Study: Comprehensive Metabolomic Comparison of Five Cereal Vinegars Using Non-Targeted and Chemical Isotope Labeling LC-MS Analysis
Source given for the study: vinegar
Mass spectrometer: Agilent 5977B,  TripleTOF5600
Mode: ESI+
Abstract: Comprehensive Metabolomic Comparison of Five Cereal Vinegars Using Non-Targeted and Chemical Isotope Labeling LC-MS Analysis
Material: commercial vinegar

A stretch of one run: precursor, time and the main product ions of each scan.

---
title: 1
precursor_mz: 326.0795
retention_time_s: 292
peaks:
  55.9357: 4
  70.0666: 26
  83.9564: 3
  99.9818: 11
  102.9493: 4
  113.9372: 7
  113.9643: 3
  125.9679: 4
  128.9561: 3
  139.9782: 8
  140.0154: 14
  140.1101: 5
  142.9886: 9
  157.9668: 5
  161.0825: 5
  166.9892: 5
  167.1151: 9
  181.0064: 10
  182.9853: 10
  185.0022: 34
  205.9879: 8
  211.0145: 8
  211.0317: 6
  211.0617: 5
  213.0690: 9
  223.0482: 4
  229.1402: 4
  229.1562: 28
  237.0379: 3
  239.0495: 34
  241.0621: 100
  259.0717: 4
  267.1637: 17
  267.1802: 3
  271.0277: 4
  285.0519: 89

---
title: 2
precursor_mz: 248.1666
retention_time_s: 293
peaks:
  55.9358: 12
  56.0519: 6
  67.0585: 3
  83.0646: 7
  84.0434: 34
  84.0510: 7
  86.1003: 41
  98.0971: 38
  103.0574: 12
  110.0698: 24
  130.0490: 9
  131.0024: 7
  147.8967: 39
  156.0773: 30
  186.0494: 11
  230.0739: 25
  230.1371: 100

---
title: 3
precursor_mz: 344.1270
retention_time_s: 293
peaks:
  70.0671: 42
  72.0828: 8
  80.9813: 26
  89.0620: 9
  98.9857: 35
  100.0404: 6
  116.0693: 45
  133.0882: 11
  144.0836: 8
  152.0650: 20
  168.0670: 21
  183.0904: 100
  184.9902: 9
  215.0199: 29
  228.9781: 15
  241.0606: 30
  251.0415: 5
  265.0391: 5
  285.0417: 16
  285.0590: 5
  327.0538: 30
  327.0718: 30
  327.0859: 63

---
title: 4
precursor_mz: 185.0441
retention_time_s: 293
peaks:
  56.0521: 7
  57.0606: 4
  69.0718: 41
  70.0307: 3
  70.0681: 4
  72.0456: 19
  81.0719: 2
  84.0450: 4
  84.0855: 7
  85.0433: 7
  86.0979: 100
  97.0667: 2
  112.1130: 29
  113.0354: 9
  114.0909: 10
  128.0593: 8
  140.1072: 17
  157.1363: 9

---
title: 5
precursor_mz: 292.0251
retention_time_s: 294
peaks:
  55.9375: 4
  72.9379: 17
  98.9711: 8
  102.9459: 7
  114.9456: 12
  127.9915: 3
  128.9568: 6
  130.0650: 6
  145.9768: 16
  173.9953: 100
  217.9964: 8

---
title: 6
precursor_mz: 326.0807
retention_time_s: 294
peaks:
  55.9357: 11
  56.9456: 11
  70.0661: 14
  71.9296: 6
  71.9552: 3
  72.9390: 3
  99.9888: 10
  109.9697: 7
  111.9823: 7
  113.0320: 4
  125.9655: 6
  139.9771: 14
  140.0181: 8
  141.0035: 18
  142.9895: 10
  144.0725: 6
  154.9858: 6
  157.9632: 8
  163.9764: 6
  166.0003: 4
  167.1168: 20
  182.9778: 26
  182.9935: 27
  183.0249: 7
  185.0011: 59
  185.0372: 2
  194.0195: 9
  196.0387: 7
  211.0200: 10
  211.0462: 2
  229.1660: 3
  239.0478: 36
  241.0634: 100
  264.1723: 11
  267.1679: 22
  285.0560: 82

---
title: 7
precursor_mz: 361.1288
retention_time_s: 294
peaks:
  56.9664: 13
  82.9822: 18
  84.9627: 10
  98.9774: 6
  112.9895: 9
  131.0019: 92
  144.0803: 13
  177.0084: 100
  181.0799: 4
  185.0082: 13
  219.9050: 5
  266.1153: 3

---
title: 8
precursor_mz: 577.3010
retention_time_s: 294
peaks:
  84.0478: 18
  101.0726: 17
  104.0515: 11
  144.0826: 10
  166.0904: 11
  167.0808: 18
  172.0364: 7
  184.1130: 4
  185.1657: 25
  213.1590: 12
  214.1014: 37
  228.1342: 8
  243.0760: 13
  260.1029: 18
  293.1018: 29
  301.0889: 10
  330.0986: 20
  341.2161: 100
  347.1280: 10
  347.1446: 8
  387.1656: 5
  393.1015: 22
  464.2118: 24
  472.2548: 36
  559.2954: 33

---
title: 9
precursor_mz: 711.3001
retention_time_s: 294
peaks:
  120.0771: 35
  175.0323: 21
  187.1057: 15
  236.1075: 49
  245.0636: 34
  263.1017: 43
  264.0970: 83
  315.1062: 38
  349.1213: 100
  350.1108: 40
  350.1267: 10
  363.1766: 61
  404.1778: 22
  449.1703: 34
  547.2235: 19

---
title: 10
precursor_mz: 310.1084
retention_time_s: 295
peaks:
  84.9608: 47
  137.0029: 2
  145.0270: 12
  149.0209: 5
  177.0557: 5
  202.0446: 6
  223.0764: 100
  241.0905: 43
  269.0764: 32
  269.0894: 55

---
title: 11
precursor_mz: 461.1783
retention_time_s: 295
peaks:
  96.9952: 2
  131.0013: 6
  138.9680: 12
  141.0220: 4
  185.0103: 73
  203.0201: 3
  231.0147: 11
  275.0914: 2
  277.0584: 100

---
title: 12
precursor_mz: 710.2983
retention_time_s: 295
peaks:
  72.0803: 3
  120.0823: 7
  174.0815: 2
  187.1033: 2
  202.0807: 2
  217.0995: 7
  235.1009: 7
  235.1150: 5
  245.0726: 2
  262.1078: 13
  263.1039: 20
  302.1307: 2
  314.1126: 2
  315.0902: 3
  316.1795: 2
  332.1078: 14
  349.1384: 22
  350.1216: 4
  362.1834: 6
  431.1620: 5
  431.1920: 4
  446.1604: 5
  448.2041: 4
  449.1736: 4
  449.2060: 11
  507.1881: 3
  545.2513: 6
  563.2291: 4
  563.2518: 7
  564.2277: 4
  576.1892: 3
  675.2704: 5
  692.2785: 9
  693.2614: 42
  693.3190: 5
  710.2938: 100

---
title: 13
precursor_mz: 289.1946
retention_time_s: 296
peaks:
  56.0524: 9
  69.0762: 10
  84.0456: 48
  85.0527: 16
  86.0947: 25
  86.1019: 7
  87.1006: 14
  117.0599: 17
  130.0683: 9
  158.0782: 100
  159.0749: 22
  159.0860: 66
  171.0060: 5
  175.1012: 46
  176.1115: 41
  216.1006: 34

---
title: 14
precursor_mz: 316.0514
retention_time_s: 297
peaks:
  70.0685: 5
  84.0468: 16
  112.1119: 6
  116.0693: 63
  124.0476: 26
  147.1206: 21
  161.9433: 15
  173.1293: 23
  173.1372: 8
  176.0617: 31
  239.0472: 100
  252.0755: 9
  275.0191: 39
  275.0270: 49
  283.0538: 30

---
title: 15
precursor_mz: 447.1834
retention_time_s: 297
peaks:
  116.0345: 13
  144.0801: 14
  149.0213: 11
  158.0989: 45
  191.0196: 17
  208.0269: 9
  301.1440: 10
  342.1553: 100
  343.0147: 56
  350.2059: 45

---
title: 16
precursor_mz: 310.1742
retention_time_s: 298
peaks:
  84.9585: 8
  84.9725: 3
  223.0768: 26
  241.0889: 26
  269.0842: 38
  310.1731: 100

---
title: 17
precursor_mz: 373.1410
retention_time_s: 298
peaks:
  55.0580: 22
  61.0158: 6
  70.0673: 7
  72.0841: 18
  73.0501: 74
  74.0490: 7
  84.9939: 7
  86.0982: 7
  135.0105: 6
  139.0878: 12
  164.0721: 30
  167.0566: 24
  168.0645: 13
  169.0746: 17
  171.1527: 17
  181.0999: 37
  193.0005: 14
  193.0790: 7
  211.0836: 91
  233.0847: 16
  250.9777: 78
  252.9600: 78
  266.9810: 13
  266.9966: 62
  267.9972: 13
  268.9905: 100
  281.0417: 13
  282.0575: 13
  283.0343: 9
  283.0462: 20
  283.0598: 9
  283.1072: 17
  289.1204: 66
  325.1277: 61
  337.1240: 14
  357.0587: 49

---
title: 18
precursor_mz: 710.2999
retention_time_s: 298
peaks:
  72.0809: 4
  120.0764: 3
  120.0880: 4
  202.0831: 16
  263.0771: 4
  263.1091: 14
  319.1374: 9
  349.1428: 12
  362.1739: 7
  546.2408: 9
  693.2557: 3
  693.3003: 10
  710.3054: 100

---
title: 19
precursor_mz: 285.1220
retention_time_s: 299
peaks:
  72.9403: 8
  110.9748: 15
  126.0889: 100
  127.0529: 5
  146.9368: 28
  146.9719: 17
  183.1025: 25
  184.9999: 26
  188.0703: 26
  285.1199: 32

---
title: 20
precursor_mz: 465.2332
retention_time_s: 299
peaks:
  70.0670: 19
  72.0817: 2
  136.0794: 3
  279.1387: 100
  429.1248: 8
  465.2317: 33

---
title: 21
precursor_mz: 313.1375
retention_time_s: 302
peaks:
  70.0668: 19
  91.0580: 12
  102.0540: 5
  108.0827: 5
  128.0329: 12
  131.0082: 18
  158.1138: 4
  175.1207: 33
  185.1109: 5
  213.1280: 8
  219.0351: 5
  235.0796: 11
  272.1729: 6
  295.1380: 21
  313.1351: 100

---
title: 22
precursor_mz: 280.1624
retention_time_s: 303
peaks:
  57.0722: 3
  65.0397: 3
  66.0424: 7
  93.0353: 15
  121.0300: 13
  122.0265: 3
  149.0238: 84
  150.0248: 100
  174.0636: 14
  201.0426: 7
  202.0499: 25

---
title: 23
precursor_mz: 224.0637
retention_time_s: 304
peaks:
  67.0550: 3
  73.0484: 6
  75.0286: 3
  94.0332: 3
  118.9178: 2
  118.9979: 10
  134.0132: 5
  136.9326: 5
  137.9637: 4
  149.9568: 4
  163.9634: 11
  164.9827: 4
  165.9794: 4
  165.9897: 6
  176.9766: 5
  190.0222: 6
  191.0039: 18
  192.0015: 61
  207.0340: 15
  208.0333: 100
  209.0121: 6
  210.0037: 3
  210.0125: 9

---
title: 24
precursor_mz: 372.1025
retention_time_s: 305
peaks:
  70.0663: 6
  73.0490: 45
  74.0522: 12
  86.0948: 2
  98.9843: 2
  124.1050: 6
  134.0152: 4
  139.9946: 5
  148.0677: 6
  164.9998: 3
  170.9596: 4
  192.9847: 6
  206.9877: 10
  220.9546: 7
  230.0351: 3
  239.9810: 36
  248.9954: 3
  249.9970: 18
  250.9623: 5
  250.9739: 13
  251.9647: 58
  266.0201: 4
  266.9954: 43
  267.9977: 100
  282.0348: 8
  282.0620: 6
  285.0290: 8
  313.0274: 34
  326.1322: 2
  331.0199: 6
  331.0398: 38
  340.0348: 2
  356.0742: 49

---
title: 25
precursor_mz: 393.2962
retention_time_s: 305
peaks:
  149.0258: 91
  150.0290: 100
  151.0327: 73
  158.0987: 19
  181.0009: 20
  209.0284: 86
  233.1277: 91
  279.1254: 99
  281.1703: 50
  376.1211: 29

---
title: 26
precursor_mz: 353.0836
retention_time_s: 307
peaks:
  81.0333: 4
  84.0391: 1
  84.0481: 3
  86.0989: 12
  131.0002: 3
  149.0202: 15
  152.1040: 4
  164.9637: 3
  173.1238: 5
  197.1141: 3
  197.1319: 14
  225.1206: 2
  227.0562: 35
  353.0863: 100

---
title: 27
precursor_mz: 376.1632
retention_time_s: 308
peaks:
  69.0359: 16
  70.0644: 5
  84.0430: 3
  85.0337: 5
  86.0999: 10
  97.0264: 8
  110.0740: 43
  111.0595: 17
  111.0766: 12
  127.0385: 100
  139.9814: 6
  145.0490: 13
  168.9802: 11
  174.0684: 11
  182.0885: 26
  183.0961: 48
  187.0522: 15
  187.0642: 24
  210.0858: 12
  225.9715: 8
  252.9839: 13
  270.9905: 14
  306.9416: 14
  358.0857: 21
  376.1635: 53

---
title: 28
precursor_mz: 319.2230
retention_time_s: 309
peaks:
  72.0833: 28
  86.0988: 100
  87.1009: 16
  97.0673: 9
  126.0961: 19
  148.0360: 16
  157.0500: 5
  159.1145: 33
  160.1121: 38
  167.0647: 6
  188.0758: 24
  188.1034: 18
  199.1855: 67
  203.0526: 12
  211.0912: 19
  227.0598: 20
  256.1393: 48
  283.0025: 15
  301.2122: 7

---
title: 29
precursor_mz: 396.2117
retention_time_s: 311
peaks:
  74.0626: 7
  86.0609: 7
  86.0955: 8
  91.0553: 3
  136.0711: 6
  142.1309: 13
  165.0471: 5
  182.0869: 2
  187.1421: 100
  215.1384: 26
  228.8916: 5

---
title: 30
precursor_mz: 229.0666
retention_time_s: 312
peaks:
  56.9653: 4
  70.0675: 26
  80.9914: 2
  87.0027: 5
  88.9992: 5
  91.0581: 5
  97.0800: 3
  107.0091: 4
  111.9851: 10
  115.0529: 13
  117.0096: 10
  118.9236: 14
  125.0703: 35
  135.0237: 6
  136.9287: 20
  137.0161: 5
  153.1074: 3
  153.9956: 51
  172.0087: 9
  173.0320: 4
  181.0724: 4
  181.0988: 100
  183.0213: 5
  183.0895: 20

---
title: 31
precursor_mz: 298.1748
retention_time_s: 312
peaks:
  70.0638: 20
  127.0760: 13
  155.0783: 14
  192.0040: 13
  208.0300: 23
  238.0101: 7
  249.9886: 49
  266.0184: 81
  282.0487: 100

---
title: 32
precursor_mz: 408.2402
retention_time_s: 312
peaks:
  136.0736: 13
  138.0580: 7
  200.1843: 4
  231.1433: 17
  246.1905: 13
  324.1979: 100
  354.2053: 10
  372.2219: 70
  390.2360: 22

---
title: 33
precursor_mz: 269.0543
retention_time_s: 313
peaks:
  56.9678: 60
  82.9803: 5
  84.9609: 26
  131.0020: 100
  177.0028: 83
  177.0106: 15

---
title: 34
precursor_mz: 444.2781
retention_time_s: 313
peaks:
  86.0994: 24
  132.0975: 19
  132.1091: 21
  136.0764: 6
  157.1334: 14
  164.0669: 5
  189.1421: 20
  192.0744: 20
  216.0936: 27
  219.0772: 11
  260.1623: 12
  280.1328: 12
  300.1556: 6
  310.1425: 29
  352.1152: 100
  378.1712: 57

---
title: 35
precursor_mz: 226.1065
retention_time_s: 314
peaks:
  55.9356: 6
  69.0362: 3
  69.0743: 13
  71.9569: 3
  112.0405: 100
  193.9978: 39
  208.0356: 17
  210.0254: 12
  226.1061: 85

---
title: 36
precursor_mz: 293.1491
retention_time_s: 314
peaks:
  84.9640: 18
  91.0602: 70
  100.0770: 100
  120.0824: 62
  130.9986: 15
  132.0482: 8
  164.9954: 26
  166.0807: 73
  201.0501: 38

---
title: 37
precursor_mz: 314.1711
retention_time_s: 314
peaks:
  84.0460: 27
  86.0980: 68
  90.0564: 6
  141.0654: 10
  152.1066: 10
  164.9655: 11
  190.9805: 6
  197.1271: 100
  203.1362: 9
  281.0451: 14
  281.0616: 7

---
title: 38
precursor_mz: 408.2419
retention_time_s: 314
peaks:
  69.0702: 3
  70.0667: 5
  81.0364: 3
  198.0861: 17
  210.1082: 13
  230.1365: 33
  231.1356: 5
  245.1851: 19
  278.1841: 23
  323.1724: 17
  323.1978: 6
  324.1939: 86
  324.2074: 100
  354.1945: 23
  372.1943: 12
  372.2210: 48
  390.2164: 12
  390.2345: 34

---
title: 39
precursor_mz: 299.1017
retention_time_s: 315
peaks:
  70.0680: 4
  127.0536: 5
  140.0441: 5
  140.0546: 3
  143.0748: 2
  154.0615: 5
  156.1364: 8
  167.0524: 2
  167.0625: 5
  169.0683: 2
  169.0784: 4
  181.0749: 20
  182.0825: 22
  183.0885: 2
  190.9968: 5
  192.9889: 2
  193.0753: 7
  195.0927: 15
  197.0644: 12
  206.0893: 5
  207.0115: 2
  207.0892: 4
  209.0756: 12
  210.0808: 2
  211.0822: 11
  221.0696: 5
  223.0812: 4
  227.0804: 3
  239.0846: 8
  248.9844: 3
  250.9745: 5
  267.0086: 4
  281.0433: 6
  283.0310: 1
  283.0523: 17
  299.1031: 100

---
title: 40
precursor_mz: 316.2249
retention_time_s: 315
peaks:
  70.0669: 21
  86.0975: 100
  88.0792: 3
  140.0852: 5
  199.1792: 35
  203.1389: 11
  208.1481: 5
  227.1846: 5
  240.1563: 3
  256.2131: 3
  257.1854: 3
  299.1972: 14
